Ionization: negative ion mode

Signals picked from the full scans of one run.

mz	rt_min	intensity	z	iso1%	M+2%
548.770	0.78	1.2e3	-	-	-
464.809	0.78	1.1e3	-	-	-
632.730	0.78	9.1e2	-	-	-
716.693	0.78	8.2e2	-	-	-
884.618	0.78	5.9e2	-	-	-
718.696	0.78	5.6e2	-	-	-
634.733	0.78	5.5e2	-	-	-
212.925	0.78	5.4e2	-	-	-
968.582	0.78	4.9e2	-	-	-
382.848	0.78	4.7e2	-	-	-
466.809	0.78	4.5e2	-	-	-
1052.546	0.78	4.3e2	-	-	-
298.888	0.78	4.1e2	-	-	-
1474.363	0.78	2.1e2	-	-	-
112.989	0.78	2.0e2	-	-	-
720.696	0.78	1.5e2	-	-	-
676.879	0.79	9.3e1	-	-	-
128.961	0.79	2.7e3	-	-	-
470.767	0.79	7.5e2	-	-	-
638.689	0.79	7.3e2	-	-	-
892.575	0.79	6.9e2	-	-	-
554.727	0.79	6.7e2	-	-	-
724.649	0.79	4.7e2	-	-	-
640.689	0.79	4.4e2	-	-	-
556.728	0.79	3.2e2	-	-	-
130.962	0.80	3.0e2	-	-	-
768.800	0.80	9.7e1	-	-	-
257.071	0.81	4.7e2	-	-	-
131.084	0.81	3.0e2	-	-	-
341.033	0.81	1.1e2	-	-	-
104.036	0.82	9.3e2	-	-	-
173.106	0.82	9.1e2	-	-	-
131.049	0.83	6.0e2	-	-	-
333.065	0.83	2.0e2	-	-	-
132.033	0.84	8.0e2	-	-	-
108.906	0.84	4.4e2	-	-	-
127.053	0.84	2.7e2	-	-	-
242.058	0.85	5.5e2	-	-	-
208.062	0.85	3.1e2	-	-	-
195.054	0.85	2.0e2	-	-	-
128.038	0.85	1.0e2	-	-	-
162.942	0.85	2.1e3	-	-	-
245.048	0.85	4.4e2	-	-	-
434.812	0.85	1.4e2	-	-	-
608.695	0.85	1.1e2	-	-	-
540.727	0.85	9.8e1	-	-	-
197.920	0.86	2.4e2	-	-	-
259.028	0.86	1.3e2	-	-	-
603.010	0.89	1.8e2	-	-	-
513.125	0.90	2.1e2	-	-	-
451.126	0.91	1.4e2	-	-	-
318.745	0.91	1.0e2	-	-	-
126.910	0.91	9.6e1	-	-	-
565.052	0.92	6.9e2	-	-	-
316.745	0.92	2.1e2	-	-	-
606.076	0.92	1.8e2	-	-	-
232.895	0.93	2.9e2	-	-	-
379.091	0.94	7.5e2	1	13	-
575.016	0.94	3.5e2	-	-	-
604.175	0.94	3.5e2	-	-	-
917.134	0.94	3.0e2	-	-	-
1297.208	0.94	2.6e2	-	-	-
882.166	0.94	1.6e2	-	-	-
587.164	0.94	1.5e2	-	-	-
135.925	0.94	1.4e2	-	-	-
425.085	0.94	1.0e2	-	-	-
439.080	0.95	5.3e3	-	-	-
781.204	0.95	2.8e3	-	-	-
404.105	0.95	2.5e3	-	-	-
341.106	0.95	1.9e3	-	-	-
377.086	0.95	1.7e3	-	-	-
1161.273	0.95	1.6e3	1	48	27
683.229	0.95	1.6e3	1	28	-
566.160	0.95	1.1e3	-	-	-
1503.401	0.95	8.9e2	1	54	-
440.092	0.95	8.9e2	1	46	-
1123.325	0.95	8.3e2	-	-	-
819.154	0.95	8.0e2	1	42	20
517.146	0.95	7.6e2	1	22	-
242.082	0.95	5.5e2	-	-	-
584.198	0.95	5.0e2	-	-	-
764.148	0.95	4.6e2	-	-	-
405.114	0.95	4.6e2	-	-	-
719.204	0.95	4.5e2	-	-	-
943.257	0.95	4.2e2	-	-	-
342.119	0.95	4.0e2	-	-	-
783.206	0.95	3.4e2	-	-	-
378.095	0.95	3.1e2	-	-	-
539.144	0.95	2.9e2	-	-	-
1323.329	0.95	2.8e2	1	57	-
679.193	0.95	2.0e2	-	-	-
1506.403	0.95	1.7e2	-	-	-
622.157	0.95	1.6e2	-	-	-
1259.269	0.95	1.5e2	1	57	-
780.159	0.95	1.3e2	-	-	-
736.136	0.95	1.3e2	-	-	-
422.028	0.96	1.6e3	-	-	-
436.044	0.96	1.6e3	1	20	21
601.137	0.96	1.3e3	1	22	-
175.026	0.96	1.3e3	-	-	-
337.084	0.96	4.8e2	-	-	-
115.005	0.96	4.5e2	-	-	-
209.070	0.96	3.6e2	-	-	-
424.031	0.96	3.4e2	-	-	-
423.037	0.96	3.2e2	-	-	-
1004.227	0.96	3.1e2	-	-	-
179.059	0.96	2.9e2	-	-	-
531.127	0.96	2.3e2	-	-	-
189.008	0.96	2.1e2	-	-	-
390.057	0.96	1.5e2	-	-	-
1005.213	0.96	1.4e2	-	-	-
176.034	0.96	1.4e2	-	-	-
452.043	0.96	1.3e2	-	-	-
570.068	0.96	1.2e2	-	-	-
224.074	0.96	1.1e2	-	-	-
323.037	0.96	1.0e2	-	-	-
466.058	0.96	9.3e1	-	-	-
540.054	0.96	2.5e2	-	-	-
643.172	0.96	1.2e2	-	-	-
760.074	0.96	1.1e2	-	-	-
571.973	0.96	1.0e2	-	-	-
1299.206	0.96	1.0e2	-	-	-
653.074	0.96	9.4e1	-	-	-
310.955	0.97	1.0e2	-	-	-
133.017	0.99	2.8e2	-	-	-
710.935	0.99	1.0e2	-	-	-
612.960	1.01	1.2e2	-	-	-
232.891	1.02	2.1e2	-	-	-
503.166	1.14	1.1e2	1	27	-
422.028	1.30	1.2e3	1	16	18
390.055	1.34	1.3e2	-	-	-
337.083	1.34	2.9e2	-	-	-
359.022	1.45	6.4e2	-	-	-
360.022	1.45	5.7e2	1	19	-
307.085	1.45	2.1e2	-	-	-
651.123	1.45	1.3e2	-	-	-
705.055	1.45	1.1e2	-	-	-
143.050	1.45	1.1e2	-	-	-
288.071	1.45	1.1e2	1	24	-
665.110	1.45	1.1e2	-	-	-
308.079	1.45	1.0e2	-	-	-
179.051	1.45	9.2e1	-	-	-
306.077	1.46	1.1e3	-	-	-
667.085	1.46	2.5e2	1	39	31
703.072	1.46	2.2e2	-	-	-
254.082	1.46	1.9e2	1	18	-
128.038	1.46	1.1e2	-	-	-
308.083	1.46	1.0e2	-	-	-
666.079	1.47	3.4e2	-	-	-
272.093	1.47	3.3e2	-	-	-
344.037	1.47	2.4e2	-	-	-
338.074	1.47	9.7e1	-	-	-
705.061	1.49	9.5e1	-	-	-
540.057	1.54	3.1e2	1	20	-
436.043	1.65	1.2e3	1	19	19
361.038	1.68	1.1e2	-	-	-
358.018	1.71	2.6e3	-	-	-
359.034	1.71	8.2e2	-	-	-
360.029	1.71	7.3e2	-	-	-
755.020	1.71	3.7e2	1	29	41
526.953	1.72	1.3e2	1	21	-
785.038	1.73	1.0e2	1	29	-
388.040	1.74	1.1e3	1	20	15
763.221	1.87	3.1e2	1	36	28
428.156	1.88	2.1e2	1	27	-
427.147	1.89	1.1e3	1	20	5
480.062	1.89	9.5e1	-	-	-
611.145	1.89	1.6e3	1	28	17
665.066	1.89	1.8e2	-	-	-
664.063	1.89	1.5e2	-	-	-
649.103	1.89	1.0e2	-	-	-
513.150	1.91	1.5e2	1	30	-
1339.424	1.91	1.4e2	-	-	-
515.165	1.97	1.5e2	-	-	-
763.219	1.98	2.7e2	-	-	-
645.197	1.98	1.4e2	-	-	-
452.060	2.00	5.1e2	-	-	-
451.066	2.01	4.9e2	-	-	-
647.211	2.02	1.8e2	1	21	8
685.191	2.06	1.2e2	1	23	-
645.190	2.11	1.2e2	-	-	-
1323.419	2.11	9.8e1	-	-	-
559.193	2.12	4.0e2	1	23	-
340.130	2.19	1.2e2	-	-	-
436.047	2.21	1.1e2	-	-	-
768.085	2.25	1.4e2	-	-	-
376.058	2.25	1.1e2	-	-	-
799.011	2.26	3.7e2	-	-	-
1176.072	2.26	2.8e2	-	-	-
1142.115	2.26	2.0e2	-	-	-
877.969	2.26	1.4e2	-	-	-
878.977	2.27	1.5e2	-	-	-
227.027	2.27	1.5e2	-	-	-
376.063	2.27	1.1e2	-	-	-
452.001	2.27	6.5e3	-	-	-
745.094	2.27	6.4e3	1	26	23
374.029	2.27	3.9e3	1	13	-
373.025	2.27	3.9e3	-	-	-
372.486	2.27	3.0e3	-	-	-
825.054	2.27	2.5e3	1	28	28
